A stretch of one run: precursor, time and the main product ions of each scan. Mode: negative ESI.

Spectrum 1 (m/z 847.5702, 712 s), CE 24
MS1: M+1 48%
strong (>30%): 61.987 92.074 279.233 281.251 295.227 301.217 847.570
medium (5-30%): 241.012 301.179 365.655 523.454 727.131

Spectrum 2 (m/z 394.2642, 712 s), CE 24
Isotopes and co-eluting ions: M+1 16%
strong (>30%): 59.013 61.987 311.169 325.185
medium (5-30%): 67.934 69.072 92.073 132.109 181.067

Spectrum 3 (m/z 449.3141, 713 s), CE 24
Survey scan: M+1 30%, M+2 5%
strong (>30%): 92.072 92.077 116.930 163.856 231.827

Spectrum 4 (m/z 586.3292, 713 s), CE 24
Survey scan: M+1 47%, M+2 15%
strong (>30%): 61.987
weak (<5%): 63.019 67.994 92.072 92.077 175.038 185.931 255.234 349.037 393.232

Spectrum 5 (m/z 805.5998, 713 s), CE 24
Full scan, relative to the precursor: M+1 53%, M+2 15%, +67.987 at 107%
strong (>30%): 283.265 311.296
medium (5-30%): 61.987 92.074 127.000 281.250 284.268 312.300 627.523 628.525 759.628 805.604
weak (<5%): 144.167 148.188 158.975 247.290 513.204 520.706

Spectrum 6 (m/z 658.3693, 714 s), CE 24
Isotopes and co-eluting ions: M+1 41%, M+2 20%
strong (>30%): 61.987
medium (5-30%): 92.075
weak (<5%): 98.972 133.976 195.185 531.184

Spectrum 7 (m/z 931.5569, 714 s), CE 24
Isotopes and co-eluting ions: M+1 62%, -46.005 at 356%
strong (>30%): 92.076 127.000 241.012 863.558 864.565
medium (5-30%): 95.949 153.851 250.252 281.249 380.922 717.690

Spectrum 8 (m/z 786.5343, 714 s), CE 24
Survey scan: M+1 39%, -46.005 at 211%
strong (>30%): 112.984 241.218 249.186 255.233 277.217 279.234 327.235
medium (5-30%): 61.987 80.938 83.024 92.075 254.777 301.217 319.227 385.441 450.367 562.874 763.480

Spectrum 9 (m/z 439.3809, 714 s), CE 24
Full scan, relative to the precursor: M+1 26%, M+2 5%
strong (>30%): 125.097 439.379
medium (5-30%): 60.093 64.918 66.038 198.860 272.868 315.669 319.867 407.091 417.925

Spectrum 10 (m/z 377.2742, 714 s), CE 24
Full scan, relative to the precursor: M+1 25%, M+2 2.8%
strong (>30%): 63.971 92.073 92.079 104.978 224.021 247.179 277.785

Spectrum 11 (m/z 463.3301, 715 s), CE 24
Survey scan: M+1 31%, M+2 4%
strong (>30%): 59.013
medium (5-30%): 61.987 92.074 461.334
weak (<5%): 105.099 234.829 265.183

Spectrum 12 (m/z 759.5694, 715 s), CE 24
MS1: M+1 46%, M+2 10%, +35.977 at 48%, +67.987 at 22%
strong (>30%): 61.987 168.042 685.531 686.534
medium (5-30%): 78.957 83.024 122.985 140.874 168.030 183.955 283.264 295.229 301.219 623.097 627.522 699.481 700.489

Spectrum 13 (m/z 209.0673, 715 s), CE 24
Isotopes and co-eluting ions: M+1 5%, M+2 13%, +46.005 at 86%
strong (>30%): 119.962 177.860 191.057 207.012 209.066
medium (5-30%): 61.987 76.969 92.075 107.925 117.946

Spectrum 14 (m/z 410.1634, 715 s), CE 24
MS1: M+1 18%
strong (>30%): 325.185
medium (5-30%): 61.987 86.053 150.125 306.978 325.151 326.188

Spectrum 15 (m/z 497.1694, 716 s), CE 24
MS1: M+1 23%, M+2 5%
strong (>30%): 61.987 497.170
medium (5-30%): 50.936 171.984

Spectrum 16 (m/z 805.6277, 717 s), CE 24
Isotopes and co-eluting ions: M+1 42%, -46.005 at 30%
strong (>30%): 61.987 92.074 283.266 311.298 627.525 628.524 759.619
medium (5-30%): 127.000 148.008 226.054 241.988 281.247 347.783 746.004

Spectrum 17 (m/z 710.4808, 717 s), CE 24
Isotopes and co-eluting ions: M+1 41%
strong (>30%): 61.987 92.075 255.234 659.516
medium (5-30%): 53.053 54.906 77.091 112.985 249.188 275.203 277.218 312.805 338.903 612.476 660.513

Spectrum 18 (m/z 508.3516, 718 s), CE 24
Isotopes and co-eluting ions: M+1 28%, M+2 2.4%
strong (>30%): 59.013 61.987
medium (5-30%): 92.073
weak (<5%): 60.016 128.959

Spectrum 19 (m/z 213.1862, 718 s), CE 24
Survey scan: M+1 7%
strong (>30%): 213.186
medium (5-30%): 59.012 61.987 75.101 168.988 180.034 180.859 191.077 197.991

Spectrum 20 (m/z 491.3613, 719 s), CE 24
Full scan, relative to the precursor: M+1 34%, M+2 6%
strong (>30%): 68.058 72.890 92.071 92.077 125.890 263.995 331.270 339.859

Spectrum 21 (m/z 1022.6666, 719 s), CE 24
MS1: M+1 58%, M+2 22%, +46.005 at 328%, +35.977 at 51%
strong (>30%): 71.012 89.023 92.073 101.023 113.023 119.034 143.034 161.045 179.056 221.067 698.554 1022.672
medium (5-30%): 263.078 349.690 506.378 536.507 699.563 833.231

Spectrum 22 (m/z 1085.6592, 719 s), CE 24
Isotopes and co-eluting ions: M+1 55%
strong (>30%): 89.023 101.023 143.034 161.045 179.055 221.067 1023.664 1024.678
medium (5-30%): 92.072 92.077 113.024 119.034 263.078 411.652 537.512 699.565 1025.666 1085.657

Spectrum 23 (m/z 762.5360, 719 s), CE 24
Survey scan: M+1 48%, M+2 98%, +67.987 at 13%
strong (>30%): 61.987 227.202 253.218 303.234
medium (5-30%): 59.012 92.075 168.043 225.186 228.206 254.222 279.234 281.250 329.248 384.961 627.522 686.534 688.498 689.499

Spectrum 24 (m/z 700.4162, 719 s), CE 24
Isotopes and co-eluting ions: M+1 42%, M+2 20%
strong (>30%): 61.987
medium (5-30%): 92.075
weak (<5%): 58.969 88.949 174.187 333.012 333.061 569.787 641.981

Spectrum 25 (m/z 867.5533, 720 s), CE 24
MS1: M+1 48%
strong (>30%): 61.987
medium (5-30%): 281.249 282.252 301.218 302.222 865.570
weak (<5%): 82.057 112.985 246.212 279.234 284.269 457.895 585.984 616.378 766.749 791.539

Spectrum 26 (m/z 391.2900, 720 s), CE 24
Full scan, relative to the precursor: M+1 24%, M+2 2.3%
strong (>30%): 59.013
weak (<5%): 92.075

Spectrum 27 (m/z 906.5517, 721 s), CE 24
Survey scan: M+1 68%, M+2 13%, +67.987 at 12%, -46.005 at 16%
strong (>30%): 127.000
medium (5-30%): 109.888 132.914 257.733 258.907 286.147 498.858 584.505 770.658

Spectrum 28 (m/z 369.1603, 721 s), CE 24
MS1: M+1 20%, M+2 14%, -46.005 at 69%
strong (>30%): 61.987 92.070 92.075
medium (5-30%): 67.079 216.815

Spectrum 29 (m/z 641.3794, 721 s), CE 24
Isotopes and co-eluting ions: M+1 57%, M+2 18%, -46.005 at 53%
strong (>30%): 61.987 463.272 505.321 595.372
medium (5-30%): 68.095 102.132 340.262 380.086 564.513

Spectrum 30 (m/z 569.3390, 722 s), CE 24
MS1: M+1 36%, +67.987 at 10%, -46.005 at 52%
strong (>30%): 391.236
medium (5-30%): 61.987 67.072 69.916 92.072 92.078 121.029 241.903 326.157 355.756 382.334 392.240 401.806 523.329

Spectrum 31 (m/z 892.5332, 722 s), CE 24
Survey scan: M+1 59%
strong (>30%): 112.985 890.578
medium (5-30%): 79.994 129.830 152.995 241.012 280.237 283.264 284.268 581.307 699.555

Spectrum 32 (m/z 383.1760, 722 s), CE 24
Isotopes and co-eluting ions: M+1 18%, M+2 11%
strong (>30%): 59.012 297.154 323.154
medium (5-30%): 61.987 89.968 172.177 231.012 303.038 324.155 325.185

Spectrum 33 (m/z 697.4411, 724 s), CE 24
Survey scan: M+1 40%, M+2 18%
strong (>30%): 505.321 506.322
medium (5-30%): 61.987 66.950 347.196 429.773 536.028 637.418

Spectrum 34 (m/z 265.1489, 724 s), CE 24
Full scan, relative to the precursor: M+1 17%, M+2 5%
strong (>30%): 265.149
medium (5-30%): 52.910 61.987 66.993 92.041 96.959 98.034 100.944 180.033

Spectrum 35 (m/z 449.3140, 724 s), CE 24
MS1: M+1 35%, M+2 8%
strong (>30%): 55.231 57.361 59.555 92.075 132.398 301.086 317.004 331.592

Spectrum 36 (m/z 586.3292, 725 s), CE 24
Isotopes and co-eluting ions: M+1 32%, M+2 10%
strong (>30%): 61.987
weak (<5%): 59.989 255.233 392.237 443.652

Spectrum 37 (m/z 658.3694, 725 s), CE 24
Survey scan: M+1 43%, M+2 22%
strong (>30%): 61.987
medium (5-30%): 92.072 92.079 112.993 157.188 217.752 624.847 629.022

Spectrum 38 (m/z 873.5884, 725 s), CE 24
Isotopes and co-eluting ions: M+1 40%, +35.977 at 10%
strong (>30%): 61.987 92.073 241.012 305.248 405.280 741.609 873.582
medium (5-30%): 83.023 112.984 207.782 548.206 751.450 837.623

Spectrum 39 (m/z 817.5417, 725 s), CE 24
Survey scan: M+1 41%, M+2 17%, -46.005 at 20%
strong (>30%): 61.987 301.218
medium (5-30%): 59.012 104.854 112.984 116.927 135.841 141.186 253.217 254.222 255.233 256.236 279.233 280.237 302.220

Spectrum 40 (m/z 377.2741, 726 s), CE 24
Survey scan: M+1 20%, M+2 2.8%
strong (>30%): 61.987 92.072 92.077 236.728 279.819 288.223 337.144

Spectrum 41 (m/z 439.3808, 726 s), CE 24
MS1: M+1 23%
strong (>30%): 83.049
medium (5-30%): 61.987 88.059 92.074 127.039 439.381
weak (<5%): 267.903

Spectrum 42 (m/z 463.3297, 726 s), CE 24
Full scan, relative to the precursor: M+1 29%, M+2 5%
strong (>30%): 59.013
medium (5-30%): 61.987 311.170
weak (<5%): 67.888

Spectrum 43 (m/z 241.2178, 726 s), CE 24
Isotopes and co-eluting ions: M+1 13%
strong (>30%): 241.218
medium (5-30%): 59.012 61.987 92.071 92.077 197.155 225.150
weak (<5%): 54.052 54.081 100.963 108.998 155.108 157.093 187.031 209.230

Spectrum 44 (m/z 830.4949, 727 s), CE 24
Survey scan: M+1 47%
strong (>30%): 127.000 281.248 301.218
medium (5-30%): 58.994 61.987 79.093 117.112 125.972 257.227 279.233 302.221 321.244 325.913 478.298 496.481 593.565 762.509 763.523

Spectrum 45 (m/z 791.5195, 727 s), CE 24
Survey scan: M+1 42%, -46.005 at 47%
strong (>30%): 61.987
medium (5-30%): 92.073 253.217 254.220 279.233 280.237 301.218 327.234 329.251 343.230 345.245 464.316
weak (<5%): 109.065 227.201 234.887 255.230 269.212 409.745

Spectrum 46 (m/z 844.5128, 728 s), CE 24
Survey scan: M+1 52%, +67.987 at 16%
strong (>30%): 61.987 281.249 301.218
medium (5-30%): 59.012 83.024 92.072 92.076 112.984 134.071 255.237 257.228 293.216 302.223 332.789 507.372 762.509

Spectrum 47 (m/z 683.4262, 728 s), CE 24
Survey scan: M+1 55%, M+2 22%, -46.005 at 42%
strong (>30%): 505.323 506.324
medium (5-30%): 61.987 145.093 168.851 296.899 310.669 637.417 638.419

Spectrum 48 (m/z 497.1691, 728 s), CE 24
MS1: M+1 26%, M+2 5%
strong (>30%): 497.169
medium (5-30%): 56.897 62.002 86.089 171.983 299.679 436.734

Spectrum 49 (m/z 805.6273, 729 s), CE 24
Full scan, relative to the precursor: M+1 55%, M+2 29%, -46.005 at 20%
strong (>30%): 255.234 301.218 627.521 759.611
medium (5-30%): 60.929 61.987 93.113 167.180 281.247 304.908 628.524 736.499 760.623

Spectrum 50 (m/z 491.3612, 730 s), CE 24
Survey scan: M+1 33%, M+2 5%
strong (>30%): 92.076 169.871 247.825 331.270 359.959 391.141
medium (5-30%): 59.012 72.965 94.128 207.052

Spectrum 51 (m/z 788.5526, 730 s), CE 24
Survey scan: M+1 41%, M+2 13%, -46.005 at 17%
strong (>30%): 253.218 279.234 329.249
medium (5-30%): 59.013 61.987 92.076 227.202 251.202 252.206 254.221 255.234 280.238 301.219 303.234 330.253 478.291 714.510 715.510

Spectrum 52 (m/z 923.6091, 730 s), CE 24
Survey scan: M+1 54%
strong (>30%): 71.012 89.023 92.073 101.023 113.023 119.034 179.055 861.627 862.618 863.615
medium (5-30%): 92.078 116.927 127.000 143.035 161.045 207.071 672.425 902.608

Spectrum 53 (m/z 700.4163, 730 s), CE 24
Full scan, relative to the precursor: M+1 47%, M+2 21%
strong (>30%): 61.987
weak (<5%): 92.072 148.935 382.398 455.893 519.537

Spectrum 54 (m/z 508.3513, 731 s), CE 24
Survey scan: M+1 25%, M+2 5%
strong (>30%): 59.013 61.987
medium (5-30%): 92.070 92.076 246.931 303.841 387.346 477.155
weak (<5%): 113.978

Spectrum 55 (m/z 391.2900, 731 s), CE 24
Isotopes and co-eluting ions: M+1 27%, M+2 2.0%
strong (>30%): 59.013
weak (<5%): 331.267

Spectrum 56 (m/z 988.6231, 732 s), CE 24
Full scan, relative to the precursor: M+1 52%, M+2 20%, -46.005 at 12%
strong (>30%): 127.000 860.613
medium (5-30%): 89.023 92.074 123.894 233.856 238.784 861.610 882.601

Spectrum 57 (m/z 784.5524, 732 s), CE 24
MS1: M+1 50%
strong (>30%): 61.987 83.024 92.075 277.217 283.265 303.233 321.244
medium (5-30%): 153.893 275.200 284.270 322.248 423.361 723.514

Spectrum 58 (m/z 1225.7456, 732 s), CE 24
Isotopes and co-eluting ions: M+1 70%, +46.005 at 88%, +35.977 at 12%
strong (>30%): 92.075 113.023 161.045
medium (5-30%): 179.056 233.809 634.914 656.662

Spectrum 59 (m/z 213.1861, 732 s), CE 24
strong (>30%): 213.186
medium (5-30%): 59.013 61.987 77.927 80.964 97.020 168.989 180.033 180.858 197.991

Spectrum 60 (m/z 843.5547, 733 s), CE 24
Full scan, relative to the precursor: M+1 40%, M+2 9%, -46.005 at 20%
strong (>30%): 61.987
medium (5-30%): 83.024 112.984 277.218 279.233 280.237 281.249 301.218 762.506
weak (<5%): 59.013 92.071 92.077 257.228 263.885 278.220 282.254 293.212 767.544

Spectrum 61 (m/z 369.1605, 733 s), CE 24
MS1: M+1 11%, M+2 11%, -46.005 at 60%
strong (>30%): 61.987 92.071 92.076 311.170
medium (5-30%): 168.815

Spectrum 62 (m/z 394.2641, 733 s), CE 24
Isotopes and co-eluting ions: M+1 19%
strong (>30%): 59.013 61.987 311.169 325.186
medium (5-30%): 60.016 92.072 92.077 196.128 207.822 312.176 316.299 326.188

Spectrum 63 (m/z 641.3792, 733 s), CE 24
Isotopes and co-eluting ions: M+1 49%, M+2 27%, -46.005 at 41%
strong (>30%): 83.049 463.275 505.324 506.323
medium (5-30%): 50.037 50.989 61.987 82.913 595.372

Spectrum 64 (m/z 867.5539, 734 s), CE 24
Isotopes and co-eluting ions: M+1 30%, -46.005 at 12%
strong (>30%): 61.987 112.984
medium (5-30%): 92.074 255.233 279.232 281.250 283.266 301.219 302.221 305.248 327.234 328.239 792.557 793.562 820.578 865.578
weak (<5%): 156.837 257.060

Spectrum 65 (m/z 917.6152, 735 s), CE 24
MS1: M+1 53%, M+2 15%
strong (>30%): 83.024 92.076 112.984 241.013 917.608
medium (5-30%): 87.040 156.060 222.767 283.265 301.218 419.263 487.580 907.210

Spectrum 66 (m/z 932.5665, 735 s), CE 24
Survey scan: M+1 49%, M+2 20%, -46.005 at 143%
strong (>30%): 127.000
medium (5-30%): 114.901 127.108 146.966 192.199 247.918 272.166 306.379 341.385 552.434 741.610 863.552 864.563

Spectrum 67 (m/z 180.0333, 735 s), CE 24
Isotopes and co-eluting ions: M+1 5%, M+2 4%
strong (>30%): 59.012 61.987 79.956 116.071 180.033
medium (5-30%): 57.058 83.024 91.920 121.029 178.098

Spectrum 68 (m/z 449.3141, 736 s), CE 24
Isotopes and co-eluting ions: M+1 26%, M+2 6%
strong (>30%): 61.987 82.077 85.897 96.093 269.033 297.751 311.168 380.020 432.435

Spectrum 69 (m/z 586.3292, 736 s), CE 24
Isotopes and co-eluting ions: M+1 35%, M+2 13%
strong (>30%): 61.987
medium (5-30%): 69.897 92.073 255.233 333.939 551.521

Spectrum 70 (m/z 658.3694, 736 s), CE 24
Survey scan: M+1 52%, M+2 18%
strong (>30%): 61.987
medium (5-30%): 63.892 92.075 130.128 142.126 546.101
weak (<5%): 81.983

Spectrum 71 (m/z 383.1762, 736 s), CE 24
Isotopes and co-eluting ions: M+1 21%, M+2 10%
strong (>30%): 59.013 323.155
medium (5-30%): 61.987 104.987 202.103 208.267 297.154 325.184 354.409

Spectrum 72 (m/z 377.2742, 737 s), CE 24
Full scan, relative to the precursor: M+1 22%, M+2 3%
strong (>30%): 61.987 89.999 104.056 120.944 149.187 165.125 165.936 256.995 370.662

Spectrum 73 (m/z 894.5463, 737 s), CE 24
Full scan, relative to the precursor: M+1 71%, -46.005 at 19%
strong (>30%): 112.985
medium (5-30%): 92.072 92.078 257.315 422.314 504.194 789.501 891.082

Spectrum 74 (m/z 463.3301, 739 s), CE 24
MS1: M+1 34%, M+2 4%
strong (>30%): 59.013 61.987
medium (5-30%): 99.131 293.283 322.197 358.341 403.304

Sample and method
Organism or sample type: Homo sapiens
Acquired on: Thermo Q Exactive Orbitrap
Material: cultured cells
Strain: THP1
Genotype: IFITM3 overexpression
This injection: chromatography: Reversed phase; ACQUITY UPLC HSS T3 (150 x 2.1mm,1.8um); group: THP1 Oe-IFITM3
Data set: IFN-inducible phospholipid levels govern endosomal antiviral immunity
